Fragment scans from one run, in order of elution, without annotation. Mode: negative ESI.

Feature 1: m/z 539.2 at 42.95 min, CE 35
- 495.1|100

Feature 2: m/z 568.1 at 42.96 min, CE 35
- 206.9|22
- 304.1|16
- 347.8|100

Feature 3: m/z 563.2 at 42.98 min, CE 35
- 519.0|100

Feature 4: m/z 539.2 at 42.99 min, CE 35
- 495.1|100

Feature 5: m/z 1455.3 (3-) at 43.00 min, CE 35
- 1268.2|11
- 1285.6|10
- 1395.8|12
- 1396.7|11
- 1398.6|10
- 1401.5|9
- 1402.2|14
- 1404.4|9
- 1405.2|15
- 1406.4|14
- 1407.7|17
- 1409.6|12
- 1410.7|31
- 1411.7|13
- 1412.8|37
- 1413.7|15
- 1414.9|9
- 1415.5|19
- 1416.5|54
- 1417.4|37
- 1418.6|41
- 1419.5|31
- 1420.4|16
- 1421.8|40
- 1422.6|59
- 1423.4|56
- 1426.2|37
- 1426.9|31
- 1427.7|100
- 1429.0|50
- 1430.0|11
- 1432.1|41
- 1433.2|79
- 1433.9|22
- 1434.7|68
- 1437.6|24

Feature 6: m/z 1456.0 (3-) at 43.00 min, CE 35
- 1096.2|9
- 1268.1|9
- 1401.1|9
- 1401.7|22
- 1404.7|14
- 1405.8|12
- 1408.6|13
- 1409.6|20
- 1410.9|13
- 1411.9|10
- 1412.9|33
- 1413.8|26
- 1415.1|13
- 1416.1|24
- 1417.0|33
- 1417.9|17
- 1418.5|30
- 1419.6|15
- 1420.4|20
- 1421.4|13
- 1422.1|34
- 1422.9|66
- 1423.9|19
- 1424.8|9
- 1426.2|32
- 1427.0|25
- 1427.6|57
- 1428.5|54
- 1429.4|34
- 1430.2|11
- 1432.2|33
- 1433.1|44
- 1434.1|100
- 1434.9|23
- 1437.4|31
- 1438.3|14

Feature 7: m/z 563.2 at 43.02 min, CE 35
- 519.0|100

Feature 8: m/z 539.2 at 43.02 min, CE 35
- 495.1|100

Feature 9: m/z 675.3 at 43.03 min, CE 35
- 221.1|12
- 262.7|24
- 365.1|7
- 407.6|5
- 411.2|11
- 495.0|25
- 496.1|6
- 513.2|7
- 524.2|4
- 538.6|14
- 573.1|100
- 574.1|17
- 589.7|21
- 590.4|5
- 595.1|4
- 606.7|33
- 607.7|6
- 613.2|5
- 615.4|9
- 616.8|4
- 627.6|10
- 628.9|87
- 630.0|13
- 630.8|36
- 652.1|4
- 655.5|7
- 656.2|5
- 657.2|16

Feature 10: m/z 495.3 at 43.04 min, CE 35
- 404.0|5
- 435.1|100
- 436.1|27
- 453.1|18

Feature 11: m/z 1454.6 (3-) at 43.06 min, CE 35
- 1053.2|13
- 1096.6|16
- 1285.6|11
- 1384.5|10
- 1395.4|10
- 1396.5|13
- 1401.7|18
- 1404.8|13
- 1406.2|20
- 1407.3|35
- 1409.3|10
- 1410.1|9
- 1411.0|22
- 1411.9|20
- 1412.8|35
- 1413.6|25
- 1415.7|24
- 1416.6|73
- 1417.9|40
- 1418.8|34
- 1419.9|27
- 1421.0|13
- 1422.0|57
- 1423.1|68
- 1424.2|13
- 1425.8|19
- 1426.5|59
- 1427.4|75
- 1428.2|52
- 1429.2|50
- 1431.1|10
- 1432.2|47
- 1433.1|55
- 1434.1|100
- 1435.0|45
- 1437.5|21

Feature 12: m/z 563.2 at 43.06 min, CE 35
- 519.1|100

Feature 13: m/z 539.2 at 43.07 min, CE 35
- 494.1|4
- 495.1|100

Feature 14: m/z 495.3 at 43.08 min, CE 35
- 403.9|4
- 435.1|100
- 436.0|19
- 453.1|18

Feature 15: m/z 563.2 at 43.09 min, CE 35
- 519.0|100

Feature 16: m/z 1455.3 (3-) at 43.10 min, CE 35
- 1053.4|14
- 1096.5|16
- 1284.7|11
- 1387.7|14
- 1390.7|11
- 1395.6|12
- 1401.3|11
- 1405.4|29
- 1406.5|22
- 1407.6|16
- 1409.8|11
- 1411.0|24
- 1412.1|34
- 1413.1|46
- 1414.1|15
- 1415.3|18
- 1416.0|43
- 1416.7|45
- 1417.6|28
- 1418.7|30
- 1419.7|23
- 1420.4|13
- 1421.1|22
- 1422.2|50
- 1423.0|64
- 1423.8|14
- 1426.2|44
- 1427.2|100
- 1427.9|50
- 1428.8|67
- 1429.7|13
- 1431.8|34
- 1432.8|60
- 1433.8|92
- 1434.6|53
- 1437.5|17

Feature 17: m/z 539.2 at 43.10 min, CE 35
- 377.1|8
- 495.1|100

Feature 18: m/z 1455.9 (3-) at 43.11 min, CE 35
- 1053.7|12
- 1096.3|9
- 1269.0|9
- 1395.8|17
- 1398.8|9
- 1402.0|18
- 1402.9|12
- 1404.8|18
- 1405.8|17
- 1406.8|12
- 1407.9|20
- 1410.3|13
- 1411.5|15
- 1412.5|16
- 1413.5|31
- 1415.7|29
- 1416.7|59
- 1417.7|28
- 1418.8|27
- 1419.6|17
- 1420.7|10
- 1421.6|19
- 1422.5|46
- 1423.5|39
- 1424.4|11
- 1426.2|45
- 1427.3|86
- 1428.1|57
- 1428.7|45
- 1429.7|19
- 1431.8|31
- 1432.9|46
- 1433.8|100
- 1434.9|59
- 1437.6|38
- 1438.4|10

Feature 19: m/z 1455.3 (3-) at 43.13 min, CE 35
- 1095.8|8
- 1096.8|11
- 1268.6|9
- 1284.2|8
- 1384.5|8
- 1395.9|13
- 1399.3|9
- 1400.6|13
- 1401.5|17
- 1402.5|11
- 1404.6|14
- 1405.9|20
- 1411.0|23
- 1411.8|12
- 1412.6|9
- 1413.3|23
- 1414.5|8
- 1415.4|13
- 1416.3|51
- 1417.1|54
- 1418.4|36
- 1419.3|26
- 1420.5|23
- 1421.7|50
- 1422.5|34
- 1423.2|44
- 1425.8|30
- 1426.7|47
- 1427.6|83
- 1428.8|55
- 1429.7|24
- 1432.3|55
- 1433.6|100
- 1434.6|55
- 1437.2|15
- 1864.2|7

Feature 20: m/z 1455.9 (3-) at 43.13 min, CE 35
- 1096.3|10
- 1284.7|10
- 1395.5|14
- 1396.5|12
- 1398.7|12
- 1400.3|9
- 1401.6|28
- 1405.8|12
- 1406.7|9
- 1407.5|8
- 1408.6|8
- 1410.8|18
- 1412.0|25
- 1412.9|33
- 1413.8|10
- 1416.2|56
- 1417.1|35
- 1418.0|14
- 1419.0|30
- 1420.0|12
- 1420.7|18
- 1422.0|35
- 1422.9|46
- 1423.7|29
- 1424.6|8
- 1425.6|10
- 1426.6|50
- 1427.7|100
- 1428.5|17
- 1429.1|52
- 1432.2|35
- 1433.0|43
- 1433.9|70
- 1434.8|71
- 1437.4|25
- 1438.2|19

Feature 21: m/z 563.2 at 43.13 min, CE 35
- 495.0|5
- 515.9|7
- 519.0|100

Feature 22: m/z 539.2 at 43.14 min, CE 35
- 377.2|13
- 493.9|4
- 495.2|100

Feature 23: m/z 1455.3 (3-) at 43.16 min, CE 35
- 1053.3|10
- 1096.2|19
- 1399.6|13
- 1401.4|19
- 1402.3|12
- 1403.8|12
- 1404.9|27
- 1406.0|19
- 1407.2|30
- 1408.3|12
- 1410.3|11
- 1411.3|21
- 1412.3|36
- 1413.1|45
- 1414.0|13
- 1415.9|46
- 1416.7|100
- 1417.7|29
- 1418.8|33
- 1419.6|21
- 1420.4|14
- 1421.7|33
- 1422.4|54
- 1423.1|60
- 1423.9|15
- 1425.8|17
- 1426.9|63
- 1427.9|92
- 1428.8|47
- 1429.9|21
- 1431.3|14
- 1432.4|61
- 1433.6|85
- 1434.3|95
- 1435.2|11
- 1437.5|40

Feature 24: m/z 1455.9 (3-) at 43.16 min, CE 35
- 1079.2|10
- 1096.6|11
- 1396.0|9
- 1398.7|10
- 1401.6|16
- 1402.5|9
- 1404.9|24
- 1406.0|35
- 1407.4|23
- 1408.7|14
- 1409.9|12
- 1411.7|27
- 1412.7|39
- 1413.5|20
- 1414.4|18
- 1416.2|42
- 1417.1|50
- 1418.1|35
- 1419.2|26
- 1420.4|14
- 1421.2|16
- 1422.1|51
- 1423.2|65
- 1424.1|12
- 1425.9|18
- 1427.0|84
- 1428.1|100
- 1429.1|60
- 1429.9|9
- 1431.8|26
- 1433.1|64
- 1434.1|95
- 1435.0|48
- 1435.7|10
- 1437.6|26
- 1438.4|10

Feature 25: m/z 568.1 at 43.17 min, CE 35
- 207.1|16
- 304.2|14
- 347.9|100
- 440.9|5
- 499.5|8
- 544.6|6

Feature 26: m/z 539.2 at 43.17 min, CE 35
- 304.0|4
- 348.9|4
- 377.3|12
- 402.0|4
- 491.9|9
- 493.0|8
- 494.9|100
- 496.5|7
- 521.4|4

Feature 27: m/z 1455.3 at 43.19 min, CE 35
- 1053.5|15
- 1390.5|13
- 1395.6|14
- 1398.6|14
- 1400.8|13
- 1401.6|22
- 1402.5|15
- 1404.6|17
- 1405.7|17
- 1407.1|17
- 1408.2|28
- 1409.9|17
- 1411.3|21
- 1412.2|28
- 1412.9|37
- 1413.8|26
- 1415.1|19
- 1416.2|71
- 1417.3|35
- 1418.4|29
- 1419.2|41
- 1420.1|13
- 1421.2|31
- 1422.1|69
- 1423.1|100
- 1425.9|34
- 1426.8|69
- 1427.9|83
- 1428.9|60
- 1429.9|28
- 1431.7|43
- 1432.9|87
- 1433.9|80
- 1434.6|49
- 1435.2|23
- 1437.4|18

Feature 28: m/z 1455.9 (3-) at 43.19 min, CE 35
- 1053.5|12
- 1096.1|13
- 1097.0|10
- 1402.4|17
- 1404.5|10
- 1405.3|11
- 1405.9|16
- 1406.8|24
- 1408.6|12
- 1410.7|19
- 1411.7|31
- 1412.8|39
- 1413.7|20
- 1414.6|10
- 1416.2|46
- 1417.1|43
- 1418.2|32
- 1419.2|38
- 1420.3|21
- 1421.2|27
- 1422.4|75
- 1423.3|31
- 1424.1|34
- 1426.1|56
- 1427.1|100
- 1428.2|99
- 1429.2|30
- 1430.1|23
- 1432.0|22
- 1432.9|36
- 1433.6|83
- 1434.4|68
- 1435.1|18
- 1435.8|11
- 1437.4|30
- 1438.3|20

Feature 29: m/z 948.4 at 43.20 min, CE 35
- 394.5|51
- 460.2|20
- 462.7|20
- 503.1|38
- 676.6|53
- 695.1|57
- 696.8|29
- 724.9|44
- 727.6|60
- 728.3|100
- 729.2|39
- 736.8|20
- 738.2|75
- 739.0|67
- 740.1|69
- 741.1|91
- 741.7|33
- 779.3|28
- 785.5|61
- 793.4|20
- 803.6|44
- 827.3|25
- 833.9|57
- 850.4|91
- 870.5|35
- 874.4|52
- 877.9|34
- 879.6|30
- 898.7|35
- 902.5|84
- 903.5|19
- 904.5|25
- 908.5|23
- 914.4|42
- 917.9|27
- 929.8|38

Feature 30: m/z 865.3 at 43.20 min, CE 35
- 262.2|5
- 271.4|5
- 304.0|14
- 321.9|14
- 422.9|12
- 466.1|6
- 482.0|7
- 495.4|7
- 507.0|19
- 507.9|14
- 524.9|40
- 526.4|6
- 562.2|6
- 608.1|9
- 625.3|4
- 648.9|8
- 659.2|6
- 668.1|100
- 669.1|47
- 690.3|5
- 710.1|99
- 711.2|13
- 727.8|6
- 755.2|6
- 773.8|4
- 776.7|6
- 795.4|6
- 816.9|12
- 817.8|5
- 818.8|13
- 821.2|12
- 829.3|8
- 846.9|7
- 848.1|9

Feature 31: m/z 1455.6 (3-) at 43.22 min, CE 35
- 1096.6|17
- 1267.8|14
- 1284.7|12
- 1384.2|13
- 1399.0|14
- 1401.7|12
- 1402.5|19
- 1403.5|14
- 1405.2|23
- 1406.2|16
- 1407.3|35
- 1408.4|14
- 1410.2|13
- 1411.8|35
- 1412.8|44
- 1413.8|31
- 1415.7|36
- 1416.4|70
- 1417.4|55
- 1418.5|36
- 1419.5|28
- 1420.4|15
- 1421.2|28
- 1422.2|61
- 1423.1|74
- 1423.9|24
- 1425.9|28
- 1426.8|63
- 1427.8|92
- 1428.7|91
- 1429.5|33
- 1432.2|35
- 1433.2|64
- 1434.1|100
- 1434.9|59
- 1437.6|32

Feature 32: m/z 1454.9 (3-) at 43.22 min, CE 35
- 1096.2|15
- 1285.7|17
- 1395.5|19
- 1400.4|21
- 1401.4|17
- 1402.4|23
- 1404.3|18
- 1405.4|30
- 1406.6|23
- 1407.6|16
- 1408.4|18
- 1410.4|33
- 1411.3|27
- 1412.4|39
- 1413.1|13
- 1413.8|24
- 1415.0|15
- 1416.3|86
- 1417.0|37
- 1418.1|34
- 1419.0|20
- 1419.7|30
- 1422.4|74
- 1423.3|51
- 1426.3|62
- 1427.2|68
- 1428.1|78
- 1428.9|40
- 1429.6|25
- 1431.5|15
- 1432.6|49
- 1433.6|87
- 1434.3|100
- 1435.0|15
- 1437.3|21
- 1438.2|14

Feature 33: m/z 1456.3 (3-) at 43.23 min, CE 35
- 1285.2|11
- 1394.8|9
- 1396.0|10
- 1402.2|17
- 1405.2|22
- 1406.1|11
- 1408.2|19
- 1409.3|10
- 1410.0|12
- 1411.1|20
- 1412.2|22
- 1413.1|33
- 1415.2|9
- 1416.2|31
- 1417.1|31
- 1418.1|20
- 1418.9|22
- 1419.8|27
- 1420.8|19
- 1421.7|27
- 1422.6|52
- 1423.5|37
- 1424.5|16
- 1426.2|46
- 1427.3|92
- 1428.3|75
- 1429.2|41
- 1430.4|9
- 1431.8|13
- 1432.5|22
- 1433.5|100
- 1434.4|72
- 1435.1|33
- 1435.9|10
- 1437.6|23
- 1438.4|17

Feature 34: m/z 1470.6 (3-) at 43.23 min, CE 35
- 1053.7|18
- 1410.3|25
- 1411.8|26
- 1417.0|20
- 1417.7|16
- 1418.5|20
- 1421.4|42
- 1422.3|28
- 1422.9|32
- 1424.7|15
- 1425.7|39
- 1427.0|36
- 1428.3|14
- 1429.5|34
- 1430.6|35
- 1431.7|74
- 1432.8|87
- 1433.5|34
- 1434.1|54
- 1435.3|53
- 1435.9|74
- 1436.7|68
- 1437.8|43
- 1438.5|19
- 1439.4|58
- 1440.4|55
- 1441.4|65
- 1442.5|100
- 1443.7|85
- 1445.2|35
- 1446.0|41
- 1446.8|91
- 1447.7|68
- 1448.6|31
- 1449.8|18
- 1453.3|22

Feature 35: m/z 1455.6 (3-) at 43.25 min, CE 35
- 1053.6|14
- 1096.6|11
- 1268.3|11
- 1396.2|16
- 1401.6|20
- 1402.7|18
- 1404.4|10
- 1406.1|11
- 1407.5|12
- 1408.3|11
- 1410.0|22
- 1410.9|16
- 1411.8|27
- 1412.6|33
- 1413.6|19
- 1415.0|11
- 1416.2|51
- 1417.2|57
- 1418.4|25
- 1419.2|40
- 1420.2|21
- 1421.1|10
- 1421.8|29
- 1422.8|84
- 1423.7|26
- 1425.7|19
- 1426.5|49
- 1427.5|77
- 1428.4|62
- 1429.1|51
- 1430.2|11
- 1431.8|22
- 1432.8|60
- 1433.8|100
- 1434.7|77
- 1437.5|23

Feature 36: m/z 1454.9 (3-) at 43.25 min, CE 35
- 1053.5|13
- 1096.1|14
- 1395.5|15
- 1400.4|12
- 1402.2|17
- 1405.1|27
- 1406.3|13
- 1407.5|19
- 1408.4|13
- 1409.7|15
- 1410.5|23
- 1411.4|27
- 1412.3|32
- 1413.2|32
- 1414.0|15
- 1415.9|46
- 1416.9|74
- 1418.0|21
- 1418.8|27
- 1419.7|17
- 1420.9|25
- 1421.7|20
- 1422.4|53
- 1423.1|44
- 1426.4|55
- 1427.1|41
- 1427.8|100
- 1428.7|34
- 1429.5|29
- 1431.8|14
- 1432.4|35
- 1433.1|25
- 1433.7|57
- 1434.4|62
- 1435.3|14
- 1437.3|26

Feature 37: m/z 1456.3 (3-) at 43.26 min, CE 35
- 1268.7|12
- 1384.8|9
- 1400.4|10
- 1401.6|16
- 1404.2|9
- 1405.1|11
- 1406.1|19
- 1407.3|22
- 1410.7|17
- 1411.4|17
- 1412.3|18
- 1413.2|27
- 1414.0|11
- 1415.5|28
- 1416.4|42
- 1417.3|36
- 1418.3|20
- 1419.2|31
- 1420.1|28
- 1421.4|24
- 1422.4|55
- 1423.4|39
- 1424.4|9
- 1426.1|22
- 1427.2|100
- 1428.2|62
- 1429.2|47
- 1430.3|11
- 1431.7|11
- 1432.4|22
- 1433.3|58
- 1434.0|56
- 1434.8|53
- 1435.9|9
- 1437.5|31
- 1438.4|20

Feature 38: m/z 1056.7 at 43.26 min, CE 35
- 524.9|39
- 551.9|30
- 554.0|61
- 626.7|35
- 628.1|36
- 631.4|29
- 667.9|28
- 668.8|26
- 711.2|41
- 712.1|14
- 724.1|17
- 734.5|25
- 774.8|16
- 789.7|40
- 792.6|12
- 830.6|20
- 850.6|23
- 883.4|19
- 929.2|17
- 933.3|16
- 942.2|19
- 953.8|11
- 969.2|54
- 979.2|40
- 988.8|16
- 991.0|43
- 992.8|33
- 1008.2|100
- 1008.9|76
- 1010.2|50
- 1016.7|64
- 1023.1|14
- 1025.6|51
- 1037.8|11

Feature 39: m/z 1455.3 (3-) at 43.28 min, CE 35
- 1053.3|9
- 1096.0|12
- 1395.4|10
- 1399.0|10
- 1401.1|10
- 1402.2|31
- 1404.5|25
- 1405.7|24
- 1406.8|7
- 1407.7|13
- 1409.6|7
- 1410.6|21
- 1411.4|10
- 1412.1|14
- 1413.3|32
- 1414.3|10
- 1415.7|27
- 1416.5|47
- 1417.5|28
- 1418.7|36
- 1419.6|25
- 1420.7|14
- 1421.9|55
- 1422.6|29
- 1423.2|46
- 1424.1|21
- 1426.4|51
- 1427.4|100
- 1428.3|67
- 1429.2|35
- 1429.9|13
- 1431.6|20
- 1432.6|36
- 1433.5|67
- 1434.5|65
- 1437.3|19

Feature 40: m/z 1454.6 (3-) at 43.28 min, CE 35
- 1054.2|13
- 1070.2|12
- 1096.0|19
- 1284.2|16
- 1387.7|11
- 1398.7|21
- 1401.5|18
- 1402.3|29
- 1404.4|17
- 1405.2|18
- 1407.0|17
- 1407.8|15
- 1410.4|28
- 1411.4|47
- 1412.7|72
- 1413.6|20
- 1415.2|23
- 1416.1|67
- 1416.9|54
- 1417.6|24
- 1418.6|42
- 1419.6|19
- 1420.8|24
- 1421.6|38
- 1422.5|60
- 1423.3|41
- 1426.2|49
- 1427.2|100
- 1428.2|82
- 1429.1|46
- 1429.8|12
- 1432.1|44
- 1432.9|58
- 1433.7|70
- 1434.6|65
- 1437.5|21
